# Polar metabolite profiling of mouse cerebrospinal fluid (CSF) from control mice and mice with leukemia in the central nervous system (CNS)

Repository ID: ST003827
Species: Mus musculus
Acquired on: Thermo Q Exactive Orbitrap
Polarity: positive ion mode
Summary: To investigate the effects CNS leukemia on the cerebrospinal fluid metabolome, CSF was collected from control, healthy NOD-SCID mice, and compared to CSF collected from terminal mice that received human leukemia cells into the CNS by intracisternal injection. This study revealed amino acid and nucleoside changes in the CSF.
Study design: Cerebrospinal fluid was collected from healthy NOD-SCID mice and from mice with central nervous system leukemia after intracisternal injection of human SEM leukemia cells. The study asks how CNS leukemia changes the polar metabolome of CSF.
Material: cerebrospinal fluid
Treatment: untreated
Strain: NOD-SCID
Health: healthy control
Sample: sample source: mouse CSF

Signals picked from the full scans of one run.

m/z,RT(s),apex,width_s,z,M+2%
129.138,1024,2.8e5,27,-,-
378.878,1024,2.7e5,8,-,-
292.907,1024,2.6e5,18,-,-
292.875,1025,1.2e6,33,-,-
150.997,1025,4.6e5,19,-,-
128.946,1027,1.5e6,33,-,-
398.840,1027,7.7e5,27,-,-
128.936,1027,3.6e5,29,-,-
235.015,1027,2.9e5,10,-,-
275.032,1027,2.7e5,8,-,-
253.931,1027,2.5e5,46,-,-
84.963,1027,2.5e5,11,-,-
128.993,1028,1.0e6,13,-,-
633.848,1028,8.9e5,32,-,-
795.736,1028,6.8e5,25,-,-
128.942,1028,5.3e5,43,-,-
209.972,1028,5.1e5,41,-,-
128.937,1028,4.3e5,40,-,-
234.901,1028,4.1e5,14,-,-
753.745,1028,4.0e5,19,-,-
162.997,1028,3.3e5,32,-,-
334.865,1028,3.3e5,14,-,-
73.196,1028,2.7e5,36,-,-
77.640,1028,2.1e5,21,-,-
358.917,1030,1.2e6,43,-,-
128.961,1030,1.1e6,17,-,-
332.868,1030,8.5e5,22,-,-
959.754,1030,8.4e5,14,-,-
104.008,1030,6.0e5,38,-,-
801.813,1030,5.9e5,30,1,-
941.717,1030,5.5e5,21,-,-
226.904,1030,5.0e5,22,-,-
960.255,1030,4.5e5,8,-,-
616.813,1030,4.4e5,29,-,-
740.813,1030,4.1e5,32,-,-
699.767,1030,2.9e5,27,-,-
292.920,1030,2.9e5,19,-,-
708.811,1030,2.8e5,10,-,-
400.836,1030,2.5e5,19,-,-
90.976,1030,2.3e5,11,-,-
